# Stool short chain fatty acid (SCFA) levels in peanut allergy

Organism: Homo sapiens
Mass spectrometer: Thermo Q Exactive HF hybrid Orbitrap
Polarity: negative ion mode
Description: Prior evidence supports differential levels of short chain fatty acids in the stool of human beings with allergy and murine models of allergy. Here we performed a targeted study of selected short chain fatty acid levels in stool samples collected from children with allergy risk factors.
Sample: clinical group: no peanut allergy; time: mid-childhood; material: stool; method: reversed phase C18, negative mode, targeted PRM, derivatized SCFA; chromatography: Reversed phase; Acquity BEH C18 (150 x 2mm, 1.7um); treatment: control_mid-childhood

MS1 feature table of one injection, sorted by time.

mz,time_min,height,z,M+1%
398.1247,10.53,1.8e4,-,-
399.1370,10.53,1.1e4,-,-
420.8405,10.53,9.5e3,-,-
377.2722,10.53,7.6e3,-,-
187.9407,10.53,7.2e3,-,-
181.9308,10.53,6.9e3,-,-
369.1734,10.54,1.5e4,-,-
439.0932,10.54,1.1e4,-,-
458.8610,10.54,6.7e3,-,-
203.0554,10.54,8.5e3,-,-
457.1834,10.55,1.8e4,-,-
174.0008,10.55,7.4e3,-,-
299.1592,10.56,1.9e4,-,-
215.1643,10.56,1.2e4,-,-
362.1715,10.56,8.7e3,-,-
309.8559,10.56,6.7e3,-,-
274.8851,10.56,6.5e3,-,-
336.8553,10.57,6.9e3,-,-
400.9086,10.58,7.4e3,-,-
369.9049,10.58,6.4e3,-,-
369.1560,10.58,2.7e4,-,-
313.1150,10.59,2.2e4,-,-
435.1704,10.59,7.6e3,-,-
256.8457,10.59,7.1e3,-,-
314.9233,10.59,7.0e3,-,-
223.9012,10.59,6.9e3,-,-
187.8725,10.59,6.3e3,-,-
392.8689,10.59,6.2e3,-,-
270.0880,10.59,2.0e4,-,-
341.0589,10.59,1.4e4,-,-
368.0776,10.59,1.2e4,-,-
413.0582,10.59,8.7e3,-,-
292.9863,10.59,8.0e3,-,-
388.8778,10.59,7.8e3,-,-
425.1246,10.59,6.9e3,-,-
247.8895,10.59,6.6e3,-,-
419.0751,10.60,1.8e4,-,-
286.0957,10.60,1.7e4,-,-
290.1968,10.60,1.4e4,-,-
180.9290,10.60,8.2e3,-,-
351.1231,10.60,2.1e4,-,-
496.3201,10.60,1.2e4,-,-
305.1179,10.60,1.0e4,-,-
295.1157,10.60,8.5e3,-,-
186.1124,10.60,8.1e3,-,-
466.2338,10.60,6.8e3,-,-
367.9058,10.60,6.7e3,-,-
159.9378,10.60,6.7e3,-,-
209.9204,10.60,6.9e3,-,-
179.9015,10.60,6.4e3,-,-
453.1268,10.61,6.8e3,-,-
297.0467,10.61,1.1e4,-,-
315.0571,10.61,1.1e4,-,-
178.8142,10.61,8.3e3,-,-
343.1848,10.61,6.8e3,-,-
216.8529,10.61,6.6e3,-,-
397.2224,10.62,2.4e4,1,22
379.1191,10.62,1.0e4,-,-
329.2327,10.62,9.5e3,-,-
365.8883,10.62,7.5e3,-,-
209.9345,10.63,7.4e3,-,-
159.9806,10.63,6.4e3,-,-
262.1192,10.64,8.1e3,-,-
287.2222,10.64,6.9e3,-,-
352.0911,10.64,1.9e4,-,-
409.1317,10.64,1.3e4,-,-
439.0901,10.64,8.1e3,-,-
339.1806,10.65,2.4e4,-,-
213.1487,10.65,1.2e4,-,-
382.9919,10.65,9.0e3,-,-
189.9200,10.65,8.7e3,-,-
398.1215,10.65,7.2e3,-,-
162.0184,10.65,6.8e3,-,-
234.1574,10.65,6.7e3,-,-
151.0387,10.65,6.2e3,-,-
377.1575,10.65,2.8e4,-,-
371.1019,10.65,1.8e4,-,-
283.1545,10.65,1.4e4,-,-
285.2065,10.65,8.5e3,-,-
330.1088,10.65,7.2e3,-,-
265.1804,10.66,2.8e4,1,24
321.1524,10.66,7.2e3,-,-
373.0997,10.66,7.1e3,-,-
320.9031,10.66,6.9e3,-,-
325.1110,10.66,6.7e3,-,-
286.9076,10.66,6.6e3,-,-
445.1443,10.66,8.5e3,-,-
459.8835,10.66,6.2e3,-,-
261.1883,10.66,2.5e4,-,-
444.8903,10.66,8.1e3,-,-
223.9012,10.67,7.2e3,-,-
414.1491,10.67,2.1e4,-,-
159.9806,10.67,7.8e3,-,-
309.8560,10.67,7.3e3,-,-
345.1466,10.68,8.6e3,-,-
488.0801,10.68,1.8e4,-,-
399.1370,10.68,9.0e3,-,-
271.1909,10.68,6.7e3,-,-
434.1304,10.69,2.6e4,-,-
325.0800,10.69,1.6e4,-,-
272.8983,10.69,8.0e3,-,-
471.1361,10.69,6.6e3,-,-
174.9134,10.69,1.4e4,-,-
417.0814,10.69,9.2e3,-,-
358.1113,10.69,8.4e3,-,-
437.0699,10.70,1.8e4,-,-
255.1504,10.70,1.4e4,-,-
410.1693,10.70,1.2e4,-,-
393.1408,10.70,7.1e3,-,-
432.8645,10.70,6.8e3,-,-
208.0718,10.70,2.8e4,-,-
357.1547,10.70,1.7e4,-,-
343.1851,10.70,9.9e3,-,-
417.1112,10.70,9.0e3,-,-
244.9847,10.70,6.5e3,-,-
218.9335,10.71,8.1e3,-,-
479.1201,10.71,6.6e3,-,-
320.8703,10.71,6.2e3,-,-
411.1325,10.72,8.6e3,-,-
435.1229,10.72,6.8e3,-,-
325.2883,10.72,1.6e4,-,-
335.1469,10.72,1.1e4,-,-
397.0892,10.72,1.0e4,-,-
381.1519,10.72,7.7e3,-,-
458.8607,10.72,7.6e3,-,-
373.1490,10.72,6.4e3,-,-
309.8559,10.72,6.3e3,-,-
381.1338,10.72,1.8e4,-,-
370.1404,10.72,8.6e3,-,-
333.1347,10.72,6.6e3,-,-
287.2224,10.73,1.1e4,-,-
367.1457,10.73,1.1e4,-,-
338.1968,10.73,1.0e4,-,-
214.1439,10.73,7.7e3,-,-
353.1786,10.73,7.6e3,-,-
349.0073,10.73,6.2e3,-,-
215.1643,10.74,1.2e4,-,-
347.0096,10.74,1.0e4,-,-
215.0916,10.74,7.4e3,-,-
251.1162,10.74,1.2e4,-,-
185.1172,10.74,8.2e3,-,-
273.9178,10.74,7.8e3,-,-
367.1354,10.75,2.8e4,-,-
296.1245,10.75,1.4e4,-,-
345.2063,10.75,1.2e4,-,-
318.1065,10.75,9.0e3,-,-
339.1265,10.75,8.2e3,-,-
342.8722,10.75,8.1e3,-,-
162.9112,10.75,7.3e3,-,-
209.9345,10.75,6.6e3,-,-
436.1003,10.76,2.4e4,1,24
315.1804,10.76,1.2e4,-,-
485.0687,10.76,8.8e3,-,-
329.2327,10.76,8.0e3,-,-
456.1450,10.76,7.7e3,-,-
392.8690,10.76,6.7e3,-,-
495.0976,10.77,2.6e4,-,-
425.1611,10.77,1.3e4,-,-
210.9362,10.77,1.1e4,-,-
407.1867,10.77,8.5e3,-,-
360.8572,10.77,7.9e3,-,-
383.1334,10.77,7.9e3,-,-
381.1138,10.77,9.1e3,-,-
253.9544,10.77,7.2e3,-,-
433.0930,10.77,7.0e3,-,-
430.8597,10.77,6.9e3,-,-
274.8851,10.77,6.8e3,-,-
305.9171,10.77,6.6e3,-,-
372.1385,10.78,9.3e3,-,-
248.9088,10.78,7.7e3,-,-
325.1109,10.78,7.3e3,-,-
323.1495,10.78,2.7e4,-,-
428.1134,10.78,1.3e4,-,-
424.1019,10.78,6.5e3,-,-
197.9221,10.78,6.2e3,-,-
425.0954,10.79,1.2e4,-,-
389.1289,10.79,8.8e3,-,-
425.1245,10.79,8.4e3,-,-
253.9029,10.79,7.9e3,-,-
219.9492,10.79,7.4e3,-,-
309.8790,10.79,7.3e3,-,-
448.1463,10.79,6.1e3,-,-
326.1330,10.79,8.5e3,-,-
356.1612,10.79,7.0e3,-,-
263.8888,10.79,6.6e3,-,-
483.3319,10.80,2.2e4,-,-
327.1437,10.80,1.7e4,-,-
381.1350,10.81,1.9e4,-,-
323.1144,10.81,9.6e3,-,-
170.8320,10.81,9.6e3,-,-
369.1196,10.81,1.4e4,-,-
386.1099,10.82,1.7e4,-,-
359.0910,10.82,1.1e4,-,-
259.1908,10.82,7.6e3,-,-
311.0709,10.82,6.4e3,-,-
297.0605,10.83,3.1e4,1,20
343.0789,10.83,1.6e4,-,-
266.9472,10.83,8.4e3,-,-
180.9288,10.83,8.0e3,-,-
280.9375,10.83,6.5e3,-,-
174.0008,10.84,7.4e3,-,-
172.8290,10.84,7.1e3,-,-
209.9344,10.84,6.9e3,-,-
223.9012,10.84,6.8e3,-,-
187.0601,10.84,6.2e3,-,-
325.0793,10.84,1.5e4,-,-
274.0411,10.84,1.2e4,-,-
168.8350,10.84,7.3e3,-,-
355.1213,10.84,7.1e3,-,-
219.8446,10.84,6.6e3,-,-
174.9136,10.85,1.3e4,-,-
194.9048,10.85,8.7e3,-,-
408.1536,10.85,7.7e3,-,-
255.1207,10.85,7.5e3,-,-
248.9088,10.85,7.3e3,-,-
323.9925,10.85,6.8e3,-,-
203.0554,10.85,6.5e3,-,-
237.9441,10.85,6.3e3,-,-
247.8894,10.85,6.2e3,-,-
315.1804,10.85,6.5e3,-,-
243.9554,10.85,8.0e3,-,-
325.1426,10.85,6.9e3,-,-
244.9847,10.85,6.7e3,-,-
356.2284,10.86,2.2e4,-,-
351.1232,10.86,8.4e3,-,-
229.1801,10.86,6.4e3,-,-
464.2758,10.86,1.1e4,-,-
297.2444,10.87,2.9e4,1,17
314.1100,10.87,2.5e4,-,-
271.1909,10.87,1.8e4,-,-
325.2889,10.87,1.6e4,-,-
174.9965,10.87,1.4e4,-,-
235.9900,10.87,7.6e3,-,-
185.0808,10.87,7.4e3,-,-
356.9232,10.87,7.0e3,-,-
316.8961,10.87,6.7e3,-,-
385.1684,10.87,2.7e4,-,-
417.1112,10.87,8.4e3,-,-
475.1376,10.87,8.0e3,-,-
179.9015,10.87,7.1e3,-,-
453.1266,10.87,6.3e3,-,-
257.1752,10.88,1.0e4,-,-
269.1389,10.88,6.5e3,-,-
275.1144,10.89,1.4e4,-,-
338.1100,10.89,7.8e3,-,-
156.0653,10.89,6.1e3,-,-
321.1199,10.89,1.2e4,-,-
394.8910,10.89,6.8e3,-,-
150.9815,10.90,6.5e3,-,-
297.2450,10.90,2.0e4,-,-
481.1447,10.90,1.9e4,-,-
341.1951,10.90,6.6e3,-,-
430.9275,10.91,6.2e3,-,-
403.1285,10.91,1.0e4,-,-
343.1389,10.91,8.0e3,-,-
333.1290,10.92,1.5e4,-,-
259.8156,10.93,7.3e3,-,-
335.0514,10.93,2.8e4,-,-
371.1890,10.93,6.7e3,-,-
197.9221,10.93,6.5e3,-,-
355.1390,10.94,8.1e3,-,-
213.1486,10.94,7.5e3,-,-
361.0626,10.94,7.2e3,-,-
343.1849,10.94,7.1e3,-,-
234.1573,10.94,6.1e3,-,-
242.0330,10.95,9.0e3,-,-
399.1371,10.95,7.5e3,-,-
341.1951,10.95,6.5e3,-,-
178.8142,10.95,6.1e3,-,-
269.0522,10.95,2.8e4,-,-
269.1542,10.96,8.2e3,-,-
173.1171,10.97,7.8e3,-,-
409.1453,10.97,7.1e3,-,-
309.8558,10.97,6.6e3,-,-
269.1753,10.97,6.3e3,-,-
